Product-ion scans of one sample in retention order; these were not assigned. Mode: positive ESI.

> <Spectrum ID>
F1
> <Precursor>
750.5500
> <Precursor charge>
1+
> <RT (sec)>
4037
"ProductMz","Int."
"359.2153","7"
"361.2464","20"
"364.2263","100"
"365.3162","7"
"366.2719","3"
"387.2708","43"
"390.2346","72"
"392.2598","24"
"609.5375","13"
"732.5402","36"
//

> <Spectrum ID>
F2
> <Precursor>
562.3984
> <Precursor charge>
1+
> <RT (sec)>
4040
"ProductMz","Int."
"238.2480","11"
"256.2135","9"
"266.2795","9"
"280.3300","13"
"320.2936","9"
"325.2471","11"
"340.3327","13"
"426.1987","10"
"544.4915","100"
"545.4207","26"
//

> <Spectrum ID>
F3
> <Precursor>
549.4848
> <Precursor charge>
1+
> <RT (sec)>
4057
"ProductMz","Int."
"211.1538","15"
"237.1741","15"
"239.1817","10"
"247.2094","7"
"265.2124","32"
"285.2063","7"
"313.2510","9"
"321.2389","7"
"475.4411","6"
"549.4779","100"
//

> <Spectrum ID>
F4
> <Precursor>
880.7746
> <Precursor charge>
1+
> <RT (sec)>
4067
"ProductMz","Int."
"184.0724","100"
"575.4998","22"
"576.5016","43"
"578.5167","22"
"597.4841","21"
"598.4846","47"
"600.5049","19"
"602.5185","19"
"623.4899","16"
"624.4990","27"
//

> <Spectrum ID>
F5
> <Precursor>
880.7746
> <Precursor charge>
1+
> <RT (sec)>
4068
"ProductMz","Int."
"535.5258","48"
"597.5005","20"
"598.4958","29"
"599.5040","12"
"600.5178","14"
"623.5143","20"
"624.5076","16"
"626.5276","9"
"863.7670","23"
"880.7629","100"
//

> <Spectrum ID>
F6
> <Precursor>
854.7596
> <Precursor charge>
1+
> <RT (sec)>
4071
"ProductMz","Int."
"509.5245","100"
"571.4839","41"
"572.4753","23"
"597.5093","68"
"598.5096","22"
"599.5030","40"
"600.5149","19"
"609.5380","14"
"837.7610","38"
"854.7517","90"
//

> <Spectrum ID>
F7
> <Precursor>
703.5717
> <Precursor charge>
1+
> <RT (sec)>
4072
"ProductMz","Int."
"184.0186","100"
"364.2344","10"
"365.2375","7"
"685.5632","20"
"694.9190","2"
//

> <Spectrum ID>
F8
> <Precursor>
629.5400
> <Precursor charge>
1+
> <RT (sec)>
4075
"ProductMz","Int."
"203.0910","4"
"267.1790","6"
"271.1764","10"
"289.2076","8"
"341.2647","100"
"342.2867","46"
"343.2872","25"
"345.2524","26"
"555.5322","4"
"629.5347","33"
//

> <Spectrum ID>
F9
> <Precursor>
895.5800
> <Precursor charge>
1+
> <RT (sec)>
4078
"ProductMz","Int."
"340.0378","9"
"501.5339","46"
"502.5293","30"
"503.5402","64"
"519.5135","72"
"520.5488","48"
"521.5118","100"
"613.5167","6"
"877.8640","9"
"878.5422","17"
//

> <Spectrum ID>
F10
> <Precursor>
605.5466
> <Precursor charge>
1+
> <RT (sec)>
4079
"ProductMz","Int."
"151.0663","3"
"247.1726","9"
"249.2254","3"
"265.2037","39"
"266.1974","5"
"267.2182","16"
"321.2322","10"
"341.2742","4"
"531.5220","7"
"605.5532","100"
//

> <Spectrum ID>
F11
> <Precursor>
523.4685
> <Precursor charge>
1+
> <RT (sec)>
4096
"ProductMz","Int."
"109.0541","11"
"123.0671","20"
"125.1313","6"
"137.0678","14"
"193.1339","7"
"211.1036","91"
"221.1230","9"
"239.1532","100"
"505.3636","15"
"506.3352","9"
//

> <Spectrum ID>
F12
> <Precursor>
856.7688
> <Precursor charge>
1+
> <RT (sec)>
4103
"ProductMz","Int."
"184.0134","5"
"509.5008","71"
"535.5148","6"
"583.5208","2"
"597.4943","10"
"599.5083","9"
"601.5130","3"
"611.5436","30"
"839.7508","100"
"840.4399","4"
//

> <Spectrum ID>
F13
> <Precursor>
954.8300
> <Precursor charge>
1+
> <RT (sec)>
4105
"ProductMz","Int."
"604.5264","15"
"605.5540","15"
"607.5635","6"
"608.5757","7"
"627.5396","15"
"654.5687","19"
"655.5751","23"
"671.4886","14"
"673.5384","8"
"937.8207","100"
//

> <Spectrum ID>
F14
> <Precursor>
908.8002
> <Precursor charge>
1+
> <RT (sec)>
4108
"ProductMz","Int."
"184.0727","100"
"269.0702","18"
"283.0165","71"
"286.9887","35"
"293.2232","25"
"311.2349","97"
"312.2378","37"
"580.5323","29"
"626.5206","18"
"652.5401","19"
//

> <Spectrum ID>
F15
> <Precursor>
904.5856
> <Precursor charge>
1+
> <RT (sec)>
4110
"ProductMz","Int."
"577.5957","10"
"603.5250","36"
"604.5551","44"
"605.5397","100"
"630.5729","4"
"631.5930","8"
"648.5549","3"
"869.7115","3"
"886.9460","4"
"887.7718","46"
//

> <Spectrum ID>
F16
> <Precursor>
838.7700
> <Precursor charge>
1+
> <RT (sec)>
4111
"ProductMz","Int."
"538.5172","40"
"539.5103","41"
"551.5181","32"
"552.5206","33"
"553.5281","33"
"564.5266","82"
"565.5320","100"
"578.5526","25"
"579.5422","37"
"653.5530","27"
//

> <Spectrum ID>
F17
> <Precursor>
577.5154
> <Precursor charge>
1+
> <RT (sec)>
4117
"ProductMz","Int."
"149.0782","3"
"151.1147","3"
"237.1714","4"
"239.1828","20"
"247.2056","9"
"265.2008","39"
"313.2347","5"
"321.2442","11"
"503.4918","6"
"577.5093","100"
//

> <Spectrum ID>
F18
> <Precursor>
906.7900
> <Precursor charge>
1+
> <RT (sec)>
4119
"ProductMz","Int."
"573.5414","23"
"574.5923","33"
"605.5934","38"
"606.6544","54"
"607.6401","44"
"624.6461","18"
"625.5800","71"
"649.5479","65"
"650.5893","100"
"889.8759","37"
//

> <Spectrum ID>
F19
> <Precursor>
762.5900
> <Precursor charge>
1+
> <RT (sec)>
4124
"ProductMz","Int."
"184.0048","100"
"184.9969","23"
"185.9923","7"
"378.2880","3"
"577.5162","33"
"621.5967","4"
"744.4863","2"
//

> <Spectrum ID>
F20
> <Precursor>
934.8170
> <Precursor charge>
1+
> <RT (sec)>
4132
"ProductMz","Int."
"282.9866","39"
"589.5980","83"
"626.5884","30"
"649.5825","42"
"650.5352","39"
"651.6124","76"
"652.6310","90"
"674.5949","61"
"675.6139","50"
"917.8198","100"
//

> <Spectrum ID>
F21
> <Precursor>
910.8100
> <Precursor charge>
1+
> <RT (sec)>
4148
"ProductMz","Int."
"95.0854","8"
"283.0175","100"
"284.0201","11"
"286.9903","6"
"313.2507","31"
"314.2533","12"
"341.3028","9"
"342.3022","6"
"628.5284","8"
"650.5137","12"
//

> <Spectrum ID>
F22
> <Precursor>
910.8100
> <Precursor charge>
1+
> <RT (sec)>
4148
"ProductMz","Int."
"283.0051","21"
"579.5615","18"
"580.5728","29"
"626.5953","30"
"628.5658","16"
"649.5405","18"
"650.5751","100"
"651.6517","18"
"654.6539","28"
"892.7791","23"
//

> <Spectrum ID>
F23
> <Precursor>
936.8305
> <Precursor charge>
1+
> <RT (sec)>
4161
"ProductMz","Int."
"282.9797","22"
"589.5765","27"
"591.5708","19"
"651.4177","22"
"652.6407","30"
"654.6072","23"
"676.6533","60"
"677.6647","30"
"918.7120","19"
"919.8740","100"
//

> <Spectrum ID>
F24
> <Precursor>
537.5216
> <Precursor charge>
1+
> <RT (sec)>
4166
"ProductMz","Int."
"225.1915","13"
"239.2223","8"
"281.1859","45"
"282.1233","14"
"297.2692","11"
"504.0283","27"
"505.1687","8"
"520.0326","100"
"521.1354","35"
"537.5242","34"
//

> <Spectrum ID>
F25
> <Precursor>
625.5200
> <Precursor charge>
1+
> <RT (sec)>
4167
"ProductMz","Int."
"203.1525","4"
"239.1639","4"
"269.1738","5"
"295.1488","5"
"313.2116","14"
"339.2689","100"
"340.2267","5"
"341.2834","22"
"369.2340","14"
"607.4850","5"
//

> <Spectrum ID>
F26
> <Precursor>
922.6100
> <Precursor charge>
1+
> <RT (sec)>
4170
"ProductMz","Int."
"339.9827","11"
"529.5543","19"
"530.5963","78"
"547.6423","28"
"548.5829","100"
"577.5096","22"
"626.5803","9"
"639.6277","16"
"640.6388","17"
"905.6814","29"
//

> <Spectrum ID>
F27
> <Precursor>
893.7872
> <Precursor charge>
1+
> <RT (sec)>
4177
"ProductMz","Int."
"313.2110","16"
"563.5463","100"
"592.5740","13"
"593.5693","19"
"594.5562","15"
"611.5440","49"
"651.5691","27"
"653.5830","17"
"875.7756","10"
"876.8167","10"
//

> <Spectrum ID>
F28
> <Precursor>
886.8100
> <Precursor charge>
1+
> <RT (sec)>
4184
"ProductMz","Int."
"282.9669","10"
"537.5253","8"
"538.6059","25"
"539.5497","20"
"612.5416","8"
"613.5668","12"
"626.5262","7"
"627.5988","9"
"868.8235","11"
"869.8035","100"
//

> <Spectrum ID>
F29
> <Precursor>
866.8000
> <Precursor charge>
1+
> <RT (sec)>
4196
"ProductMz","Int."
"564.5370","38"
"565.5230","62"
"566.5293","64"
"567.5407","62"
"578.5460","51"
"579.5416","63"
"581.5753","23"
"592.5606","76"
"593.5642","100"
"849.7855","30"
//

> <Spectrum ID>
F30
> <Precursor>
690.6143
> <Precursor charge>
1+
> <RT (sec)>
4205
"ProductMz","Int."
"184.0153","100"
"321.1724","4"
"369.3997","10"
"545.4231","4"
"549.6331","29"
"630.7444","4"
"634.4670","6"
"672.6218","27"
"673.6370","10"
"681.7903","5"
//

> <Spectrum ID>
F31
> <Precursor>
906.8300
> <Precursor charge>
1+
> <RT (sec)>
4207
"ProductMz","Int."
"577.5456","13"
"578.5337","42"
"579.5461","40"
"604.5483","35"
"605.5572","62"
"606.5677","87"
"607.5602","100"
"632.5866","21"
"633.5776","34"
"889.8383","45"
//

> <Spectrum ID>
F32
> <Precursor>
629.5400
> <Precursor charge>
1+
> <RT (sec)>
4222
"ProductMz","Int."
"267.2307","6"
"271.1977","9"
"289.2158","8"
"341.2939","100"
"342.2778","45"
"343.3089","26"
"345.2747","26"
"347.2890","5"
"555.5406","6"
"611.4819","5"
//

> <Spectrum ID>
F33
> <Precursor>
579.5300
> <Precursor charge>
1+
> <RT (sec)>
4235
"ProductMz","Int."
"123.0354","3"
"137.0428","3"
"165.1073","2"
"239.1762","22"
"240.1711","3"
"249.1991","3"
"265.2033","4"
"266.1985","4"
"267.1976","15"
"579.5231","100"
//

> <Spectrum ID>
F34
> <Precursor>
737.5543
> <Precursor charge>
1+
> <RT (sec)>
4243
"ProductMz","Int."
"184.1735","26"
"186.0582","23"
"263.2177","100"
"303.2488","15"
"475.2808","27"
"601.5191","16"
"663.5701","47"
"664.5998","14"
"719.5312","48"
"720.5640","16"
//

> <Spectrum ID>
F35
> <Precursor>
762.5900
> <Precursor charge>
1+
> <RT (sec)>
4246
"ProductMz","Int."
"184.0094","100"
"184.9831","22"
"185.9914","8"
"577.5081","29"
"621.4945","6"
"745.4725","2"
//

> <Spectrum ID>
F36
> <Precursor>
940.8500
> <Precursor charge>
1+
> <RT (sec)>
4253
"ProductMz","Int."
"592.6512","22"
"593.8268","21"
"613.6533","16"
"619.7313","12"
"628.5741","15"
"655.7124","14"
"656.6680","19"
"684.8088","14"
"922.8772","81"
"923.9387","100"
//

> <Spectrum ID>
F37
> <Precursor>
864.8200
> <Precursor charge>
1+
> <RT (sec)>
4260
"ProductMz","Int."
"551.5645","26"
"563.6002","44"
"564.5734","18"
"565.5297","100"
"577.4990","53"
"579.5617","40"
"590.6125","16"
"591.5309","99"
"605.5800","12"
"847.7394","53"
//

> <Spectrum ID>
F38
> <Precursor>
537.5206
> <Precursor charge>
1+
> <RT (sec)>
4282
"ProductMz","Int."
"141.1687","18"
"155.1104","25"
"225.1971","38"
"263.2472","22"
"281.2342","100"
"297.2527","26"
"504.1391","17"
"520.0712","85"
"521.1510","30"
"537.5161","47"
//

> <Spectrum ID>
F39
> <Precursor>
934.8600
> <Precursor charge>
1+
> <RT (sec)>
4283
"ProductMz","Int."
"578.5724","42"
"579.5577","38"
"606.5979","72"
"607.5919","78"
"632.6093","50"
"633.6299","88"
"634.6199","84"
"635.6373","100"
"661.6340","44"
"917.9013","76"
//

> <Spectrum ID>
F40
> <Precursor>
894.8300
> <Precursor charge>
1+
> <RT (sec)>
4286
"ProductMz","Int."
"580.5438","21"
"581.5745","19"
"592.5469","69"
"593.5740","100"
"594.5768","42"
"595.5877","39"
"606.5888","37"
"607.5975","46"
"621.5735","26"
"894.8392","35"
//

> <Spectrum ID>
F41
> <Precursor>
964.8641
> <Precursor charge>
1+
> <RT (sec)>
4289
"ProductMz","Int."
"619.5928","18"
"625.6392","5"
"626.6194","6"
"654.6576","4"
"680.6719","4"
"681.6172","8"
"682.6509","16"
"708.6041","4"
"947.9279","10"
"964.8602","100"
//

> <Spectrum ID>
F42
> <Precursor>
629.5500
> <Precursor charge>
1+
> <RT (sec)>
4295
"ProductMz","Int."
"144.9941","4"
"267.3070","6"
"271.1903","10"
"289.3384","5"
"341.2724","100"
"342.2716","44"
"343.2864","26"
"345.2724","21"
"555.5579","5"
"611.4012","3"
//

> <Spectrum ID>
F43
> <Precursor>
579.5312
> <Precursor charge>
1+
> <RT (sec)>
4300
"ProductMz","Int."
"123.0232","2"
"137.0215","3"
"151.1263","2"
"221.2147","2"
"239.1726","22"
"249.1681","3"
"266.3062","1"
"267.2183","15"
"323.3885","1"
"579.5369","100"
//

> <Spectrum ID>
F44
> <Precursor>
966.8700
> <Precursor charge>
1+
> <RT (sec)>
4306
"ProductMz","Int."
"619.6636","26"
"621.5652","9"
"635.7958","7"
"636.6680","15"
"654.6044","6"
"682.6346","13"
"721.7261","6"
"881.7759","17"
"948.6859","19"
"949.8800","100"
//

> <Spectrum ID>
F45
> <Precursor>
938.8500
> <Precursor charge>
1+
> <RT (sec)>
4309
"ProductMz","Int."
"593.6154","96"
"625.5836","29"
"626.5320","38"
"628.5434","60"
"653.6371","46"
"654.5786","72"
"655.6650","51"
"656.5844","100"
"682.6136","33"
"921.8576","70"
//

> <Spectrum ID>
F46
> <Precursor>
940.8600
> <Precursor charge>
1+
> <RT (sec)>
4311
"ProductMz","Int."
"594.7505","25"
"595.6251","12"
"619.7538","9"
"636.5639","19"
"655.7466","9"
"657.6266","17"
"658.6818","10"
"660.1906","10"
"856.6276","9"
"923.9238","100"
//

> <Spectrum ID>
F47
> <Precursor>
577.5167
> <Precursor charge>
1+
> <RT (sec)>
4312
"ProductMz","Int."
"135.0660","8"
"151.0776","9"
"165.0996","8"
"237.1637","8"
"239.1684","54"
"247.1984","25"
"265.2282","100"
"313.2519","15"
"321.2471","25"
"503.4573","16"
//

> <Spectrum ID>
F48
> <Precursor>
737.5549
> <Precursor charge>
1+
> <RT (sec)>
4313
"ProductMz","Int."
"154.9573","12"
"184.0823","14"
"263.2300","100"
"475.4807","13"
"591.6992","15"
"601.5734","12"
"663.4811","93"
"719.7084","37"
"720.6702","19"
"721.4167","11"
//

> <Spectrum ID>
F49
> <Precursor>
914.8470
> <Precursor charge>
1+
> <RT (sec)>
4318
"ProductMz","Int."
"601.5678","4"
"627.8218","5"
"628.6765","7"
"629.6561","24"
"630.6121","25"
"631.5646","7"
"632.5685","9"
"654.7248","6"
"897.9110","16"
"914.8419","100"
//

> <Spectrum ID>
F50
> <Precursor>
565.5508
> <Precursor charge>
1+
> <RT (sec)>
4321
"ProductMz","Int."
"155.1515","24"
"225.2003","21"
"239.2313","36"
"253.2123","47"
"281.2560","55"
"291.3033","25"
"297.2944","26"
"309.2967","100"
"547.4847","26"
"548.4306","24"
//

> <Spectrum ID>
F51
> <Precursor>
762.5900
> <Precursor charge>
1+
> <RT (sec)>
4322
"ProductMz","Int."
"184.0166","100"
"185.0102","21"
"186.0300","9"
"378.3187","5"
"577.5135","21"
"744.8713","3"
//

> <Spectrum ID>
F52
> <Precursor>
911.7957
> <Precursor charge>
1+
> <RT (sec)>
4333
"ProductMz","Int."
"282.9924","13"
"599.5272","13"
"601.5989","14"
"605.5899","12"
"607.6282","5"
"627.5591","100"
"628.5632","6"
"629.5543","52"
"651.5405","51"
"655.6232","25"
//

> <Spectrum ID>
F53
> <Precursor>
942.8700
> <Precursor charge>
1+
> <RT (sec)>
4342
"ProductMz","Int."
"594.6694","15"
"628.6839","14"
"658.6093","11"
"659.5135","10"
"661.7055","12"
"669.6752","12"
"806.8466","13"
"857.6854","16"
"925.8266","100"
"926.6655","11"
//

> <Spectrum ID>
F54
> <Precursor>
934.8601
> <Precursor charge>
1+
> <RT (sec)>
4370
"ProductMz","Int."
"549.5119","15"
"551.5495","48"
"577.5491","23"
"579.5604","20"
"605.5715","16"
"633.6216","41"
"635.6291","35"
"661.6537","100"
"689.6686","19"
"917.8788","17"
//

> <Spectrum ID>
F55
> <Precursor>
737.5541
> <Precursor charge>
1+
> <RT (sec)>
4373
"ProductMz","Int."
"183.9859","17"
"263.2269","100"
"455.3797","14"
"475.4031","35"
"519.3831","14"
"591.5319","17"
"601.6415","28"
"663.6221","43"
"719.7141","45"
"720.6612","16"
//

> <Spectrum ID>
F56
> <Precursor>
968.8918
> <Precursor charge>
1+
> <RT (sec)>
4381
"ProductMz","Int."
"593.5739","9"
"621.6234","9"
"623.6394","19"
"641.5159","7"
"647.9501","9"
"655.2170","9"
"695.6793","15"
"883.8021","8"
"951.0010","28"
"951.9626","100"
//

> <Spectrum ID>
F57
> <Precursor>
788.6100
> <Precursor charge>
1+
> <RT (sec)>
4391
"ProductMz","Int."
"184.0024","100"
"184.9624","4"
"603.5236","25"
"647.5828","2"
"729.5267","4"
"745.4034","3"
"770.4107","3"
"771.6118","2"
"788.6134","12"
//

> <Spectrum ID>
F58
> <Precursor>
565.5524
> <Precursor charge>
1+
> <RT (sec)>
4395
"ProductMz","Int."
"141.0757","22"
"169.1243","28"
"183.1226","26"
"197.1382","23"
"239.2375","24"
"253.2343","45"
"281.2234","30"
"291.2986","44"
"297.2651","38"
"309.2647","100"
//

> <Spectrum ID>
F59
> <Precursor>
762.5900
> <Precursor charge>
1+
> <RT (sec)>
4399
"ProductMz","Int."
"184.0265","100"
"185.0192","27"
"186.0228","9"
"378.3381","3"
"577.5305","25"
"621.6166","4"
"744.6016","5"
"745.8533","3"
//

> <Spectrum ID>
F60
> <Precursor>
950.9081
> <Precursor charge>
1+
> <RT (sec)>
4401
"ProductMz","Int."
"552.5412","22"
"564.4996","26"
"565.6243","33"
"605.6783","100"
"649.7539","39"
"650.6561","25"
"651.6539","38"
"676.6914","51"
"677.6280","66"
"933.9311","80"
//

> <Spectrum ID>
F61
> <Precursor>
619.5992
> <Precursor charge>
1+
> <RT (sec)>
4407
"ProductMz","Int."
"219.2380","9"
"247.2897","11"
"281.3008","10"
"337.2771","12"
"345.3298","53"
"363.3580","100"
"373.3644","42"
"391.3682","67"
"392.3610","8"
"601.5900","12"
//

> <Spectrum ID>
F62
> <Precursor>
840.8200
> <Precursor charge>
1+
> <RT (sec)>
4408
"ProductMz","Int."
"236.0543","22"
"552.6028","13"
"566.6232","51"
"567.5421","74"
"655.5793","100"
"656.6522","18"
"756.6935","22"
"781.6376","17"
"822.7496","30"
"823.8360","29"
//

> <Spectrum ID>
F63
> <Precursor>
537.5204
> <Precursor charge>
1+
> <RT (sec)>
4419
"ProductMz","Int."
"141.1155","17"
"225.1709","31"
"239.1940","16"
"281.1858","75"
"297.2779","20"
"504.1483","24"
"505.1509","14"
"519.3176","33"
"520.1770","100"
"521.0847","26"
//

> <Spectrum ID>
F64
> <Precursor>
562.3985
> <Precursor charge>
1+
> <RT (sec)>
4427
"ProductMz","Int."
"266.3340","8"
"279.3038","15"
"306.2645","9"
"422.2682","8"
"444.4077","8"
"457.4001","10"
"474.7152","7"
"526.6293","13"
"544.5781","100"
"545.4665","29"
//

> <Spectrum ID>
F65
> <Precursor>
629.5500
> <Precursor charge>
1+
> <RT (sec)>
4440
"ProductMz","Int."
"267.1917","6"
"271.2646","10"
"289.2193","7"
"341.2734","100"
"342.2844","47"
"343.2719","28"
"345.2567","25"
"555.6216","6"
"612.4619","5"
"629.5583","33"
//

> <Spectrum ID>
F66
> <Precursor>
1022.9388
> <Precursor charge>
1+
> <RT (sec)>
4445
"ProductMz","Int."
"625.4091","3"
"639.6575","7"
"665.6487","11"
"668.9010","4"
"675.7510","44"
"721.7614","8"
"735.7335","5"
"961.5322","4"
"1004.9139","12"
"1005.9901","100"
//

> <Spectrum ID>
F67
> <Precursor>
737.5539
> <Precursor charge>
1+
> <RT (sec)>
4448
"ProductMz","Int."
"183.9912","13"
"263.2089","100"
"303.3065","12"
"425.4064","16"
"475.2950","39"
"601.5015","15"
"663.4362","41"
"677.5923","16"
"719.5630","33"
"720.5797","14"
//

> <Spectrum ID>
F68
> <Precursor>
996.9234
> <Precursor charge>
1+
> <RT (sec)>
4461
"ProductMz","Int."
"649.6901","21"
"650.6155","15"
"651.7075","12"
"675.6423","14"
"714.8240","14"
"737.7078","10"
"911.9188","9"
"939.5189","10"
"979.2794","12"
"980.0074","100"
//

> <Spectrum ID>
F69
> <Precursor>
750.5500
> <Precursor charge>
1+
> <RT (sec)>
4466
"ProductMz","Int."
"359.2213","10"
"361.2856","15"
"364.2607","100"
"365.2116","5"
"387.2687","53"
"390.2729","75"
"392.2919","25"
"609.5558","14"
"707.6248","5"
"732.6039","34"
//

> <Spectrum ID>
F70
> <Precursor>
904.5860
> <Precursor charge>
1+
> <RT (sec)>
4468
"ProductMz","Int."
"577.5365","13"
"603.6299","47"
"604.6251","9"
"605.5637","100"
"607.6707","4"
"631.6622","14"
"648.7402","13"
"768.5952","4"
"819.5795","9"
"887.8733","26"
//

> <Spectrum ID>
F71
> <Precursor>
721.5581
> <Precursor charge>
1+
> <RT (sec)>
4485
"ProductMz","Int."
"184.1159","100"
"185.0818","26"
"580.6638","9"
"595.4321","36"
"597.6063","14"
"606.4776","43"
"617.5377","4"
"661.4875","39"
"704.2812","51"
"704.9578","7"
//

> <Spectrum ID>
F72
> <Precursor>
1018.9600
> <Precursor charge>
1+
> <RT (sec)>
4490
"ProductMz","Int."
"604.5579","32"
"605.5475","38"
"606.6296","16"
"607.5567","15"
"691.7299","15"
"716.7388","16"
"717.7427","31"
"718.7109","75"
"719.7123","100"
"1001.9811","30"
//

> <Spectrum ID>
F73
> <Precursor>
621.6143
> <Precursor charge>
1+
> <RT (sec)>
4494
"ProductMz","Int."
"155.2039","45"
"169.0802","38"
"197.1404","36"
"211.2349","44"
"225.1552","53"
"297.3566","60"
"337.3735","40"
"347.4267","51"
"365.3365","100"
"603.6009","71"
//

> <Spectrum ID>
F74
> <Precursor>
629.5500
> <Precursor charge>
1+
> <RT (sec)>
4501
"ProductMz","Int."
"267.2433","5"
"271.2262","10"
"289.2558","6"
"327.3565","4"
"341.2859","100"
"342.3631","46"
"343.2776","31"
"345.2256","22"
"611.4941","5"
"612.5883","4"
//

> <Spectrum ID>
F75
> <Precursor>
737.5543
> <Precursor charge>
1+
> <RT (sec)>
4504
"ProductMz","Int."
"245.2357","14"
"263.3149","100"
"475.3094","36"
"583.6164","12"
"584.4393","13"
"625.7233","14"
"663.5559","75"
"681.4697","12"
"719.6437","48"
"720.6620","23"
//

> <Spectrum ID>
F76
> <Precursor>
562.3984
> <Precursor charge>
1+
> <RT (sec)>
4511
"ProductMz","Int."
"404.2723","12"
"421.4030","13"
"428.4989","16"
"475.3378","24"
"503.0332","11"
"526.8503","20"
"543.6311","16"
"544.4274","100"
"545.4288","41"
"552.5255","14"
//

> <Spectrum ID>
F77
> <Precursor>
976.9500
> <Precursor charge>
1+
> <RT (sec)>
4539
"ProductMz","Int."
"563.5431","29"
"579.6250","38"
"675.7394","40"
"677.6430","56"
"688.5458","38"
"689.6954","97"
"703.6240","39"
"717.8146","33"
"916.9008","34"
"960.0008","100"
//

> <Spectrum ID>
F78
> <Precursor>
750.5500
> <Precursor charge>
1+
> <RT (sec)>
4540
"ProductMz","Int."
"266.3260","5"
"359.2568","6"
"361.2485","22"
"364.2107","100"
"365.1942","10"
"387.2448","42"
"390.2759","64"
"392.3318","19"
"609.6344","12"
"732.6649","29"
//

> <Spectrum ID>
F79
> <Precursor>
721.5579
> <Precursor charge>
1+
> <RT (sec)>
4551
"ProductMz","Int."
"184.0017","100"
"185.0091","32"
"580.6259","16"
"595.4306","79"
"596.4505","14"
"597.6108","46"
"606.2900","83"
"661.5419","86"
"691.8110","10"
"704.5095","87"
//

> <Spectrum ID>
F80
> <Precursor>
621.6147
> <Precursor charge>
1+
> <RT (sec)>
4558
"ProductMz","Int."
"155.1279","55"
"169.1417","49"
"197.1865","49"
"225.1868","47"
"239.1642","69"
"297.3671","56"
"309.3513","65"
"347.3908","79"
"365.3470","100"
"603.6310","71"
//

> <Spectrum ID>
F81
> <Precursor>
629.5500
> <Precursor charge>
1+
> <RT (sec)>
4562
"ProductMz","Int."
"267.1967","5"
"271.2876","12"
"289.1763","9"
"341.2864","100"
"342.2703","49"
"343.2638","25"
"345.2520","21"
"346.2561","5"
"555.6064","5"
"629.5540","34"
//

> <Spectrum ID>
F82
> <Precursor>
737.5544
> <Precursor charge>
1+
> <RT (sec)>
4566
"ProductMz","Int."
"184.0691","22"
"185.0841","21"
"263.2014","100"
"473.3137","18"
"475.3344","27"
"591.6033","14"
"663.6061","71"
"669.5366","18"
"719.8221","65"
"720.7693","28"
//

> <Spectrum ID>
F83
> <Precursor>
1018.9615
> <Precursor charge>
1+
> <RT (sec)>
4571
"ProductMz","Int."
"577.5970","5"
"605.5824","100"
"633.6800","26"
"663.6446","7"
"689.7203","16"
"691.6795","15"
"717.7086","99"
"719.7119","71"
"745.7463","13"
"1001.9432","10"
//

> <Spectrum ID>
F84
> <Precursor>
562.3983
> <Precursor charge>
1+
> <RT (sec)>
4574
"ProductMz","Int."
"225.2308","18"
"255.2893","18"
"279.2898","34"
"426.3584","24"
"499.3670","22"
"503.3976","17"
"526.8833","17"
"540.5724","24"
"544.4291","100"
"545.3915","65"
//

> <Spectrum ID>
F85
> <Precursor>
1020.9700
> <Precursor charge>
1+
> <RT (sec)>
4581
"ProductMz","Int."
"606.6588","72"
"607.5931","53"
"634.6228","30"
"635.6565","30"
"690.6884","23"
"691.6521","34"
"718.7197","65"
"719.7056","100"
"720.7088","52"
"721.7211","67"
//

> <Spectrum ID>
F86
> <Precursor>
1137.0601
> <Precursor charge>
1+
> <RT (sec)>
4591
"ProductMz","Int."
"833.8334","4"
"834.7689","20"
"835.7779","36"
"861.8058","12"
"862.8749","56"
"863.8193","100"
//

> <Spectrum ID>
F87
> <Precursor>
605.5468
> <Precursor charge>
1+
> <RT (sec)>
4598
"ProductMz","Int."
"247.1923","21"
"249.2542","8"
"265.1942","100"
"266.2245","11"
"267.2111","38"
"321.2536","23"
"341.3130","16"
"531.4709","18"
"549.4109","9"
"587.5001","7"
//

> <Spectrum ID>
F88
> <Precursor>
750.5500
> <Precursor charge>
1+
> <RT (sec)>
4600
"ProductMz","Int."
"359.2708","6"
"361.3169","15"
"364.2549","100"
"365.3818","6"
"387.3357","38"
"390.2412","67"
"392.2855","25"
"609.6525","15"
"626.5820","5"
"732.5962","34"
//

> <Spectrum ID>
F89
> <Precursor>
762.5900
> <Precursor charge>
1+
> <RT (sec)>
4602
"ProductMz","Int."
"184.0255","100"
"185.0598","32"
"186.0354","10"
"378.3122","4"
"577.5573","20"
"578.2081","2"
"621.5519","3"
"719.6104","3"
"744.4150","3"
//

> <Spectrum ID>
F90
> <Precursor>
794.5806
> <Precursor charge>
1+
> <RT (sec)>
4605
"ProductMz","Int."
"184.0045","59"
"457.3907","11"
"459.2878","14"
"521.5839","23"
"523.4954","69"
"535.5787","11"
"549.5922","29"
"653.6289","100"
"735.6231","26"
"777.6859","8"
//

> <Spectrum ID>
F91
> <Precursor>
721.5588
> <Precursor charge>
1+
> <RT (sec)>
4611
"ProductMz","Int."
"183.9932","100"
"184.9971","27"
"595.4002","80"
"596.5059","18"
"597.6727","9"
"606.4500","66"
"661.4913","55"
"665.5708","7"
"703.7693","24"
"704.4954","59"
//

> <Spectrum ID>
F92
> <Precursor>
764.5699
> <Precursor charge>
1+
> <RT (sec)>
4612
"ProductMz","Int."
"184.0612","22"
"378.3326","24"
"387.3519","13"
"493.5600","14"
"521.4456","15"
"579.6313","14"
"623.5390","100"
"705.4990","13"
"746.5294","20"
"747.5190","20"
//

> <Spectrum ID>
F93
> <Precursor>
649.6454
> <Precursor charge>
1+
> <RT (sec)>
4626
"ProductMz","Int."
"169.1859","53"
"197.2060","55"
"239.2769","51"
"253.2210","44"
"297.2672","64"
"337.3839","81"
"375.3918","100"
"393.4136","98"
"631.7034","77"
"632.6825","36"
//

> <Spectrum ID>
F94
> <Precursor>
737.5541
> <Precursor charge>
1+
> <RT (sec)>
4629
"ProductMz","Int."
"184.0295","36"
"185.0817","15"
"291.2932","17"
"339.2798","37"
"453.2363","18"
"475.4046","48"
"613.6678","19"
"663.4246","83"
"681.0093","16"
"719.6572","100"
//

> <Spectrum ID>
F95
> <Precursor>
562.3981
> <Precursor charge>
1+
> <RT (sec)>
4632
"ProductMz","Int."
"279.3133","17"
"310.1949","17"
"326.2875","18"
"502.4187","22"
"526.4208","17"
"527.2964","26"
"540.2220","18"
"544.5102","97"
"545.4344","100"
"554.4457","31"
//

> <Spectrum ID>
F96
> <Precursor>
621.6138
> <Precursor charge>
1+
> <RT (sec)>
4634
"ProductMz","Int."
"169.0344","25"
"183.1671","38"
"211.2443","31"
"281.3020","52"
"297.2593","18"
"309.2708","47"
"319.3777","41"
"337.3516","33"
"603.6351","100"
"604.5915","37"
//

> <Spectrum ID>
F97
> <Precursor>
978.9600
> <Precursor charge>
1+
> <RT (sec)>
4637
"ProductMz","Int."
"565.5920","77"
"579.5111","98"
"593.6021","9"
"677.6569","100"
"691.7478","66"
"705.8271","82"
"719.9523","7"
"804.5786","6"
"960.8118","8"
"961.8651","33"
//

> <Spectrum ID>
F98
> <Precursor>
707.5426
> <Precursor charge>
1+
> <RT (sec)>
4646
"ProductMz","Int."
"184.0736","100"
"185.0692","14"
"186.1765","4"
"498.3802","5"
"566.6570","5"
"580.5867","4"
"581.4705","11"
"583.7172","5"
"689.7339","24"
"690.7031","6"
//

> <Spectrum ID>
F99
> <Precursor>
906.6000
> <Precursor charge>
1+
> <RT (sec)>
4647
"ProductMz","Int."
"577.5660","22"
"604.6209","14"
"605.6335","100"
"606.6703","19"
"607.7047","41"
"633.7271","18"
"645.4944","13"
"821.5955","22"
"888.6402","14"
"889.8839","26"
//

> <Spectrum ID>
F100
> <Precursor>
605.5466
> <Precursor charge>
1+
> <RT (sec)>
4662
"ProductMz","Int."
"149.1325","6"
"151.0845","5"
"247.2473","17"
"249.2221","6"
"265.2373","100"
"266.2575","10"
"267.2307","39"
"321.2711","28"
"341.3419","10"
"531.5623","16"
//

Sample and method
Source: Homo sapiens
Instrument: LTQ Orbitrap Velos
Preparation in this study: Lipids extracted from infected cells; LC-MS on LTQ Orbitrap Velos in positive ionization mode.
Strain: 2B4
Treatment: icSARS-CoV delta ORF6 mutant infection
Time: 0 h post-infection
Method: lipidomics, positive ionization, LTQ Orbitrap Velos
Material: cells
Dose: MOI 5
Dataset: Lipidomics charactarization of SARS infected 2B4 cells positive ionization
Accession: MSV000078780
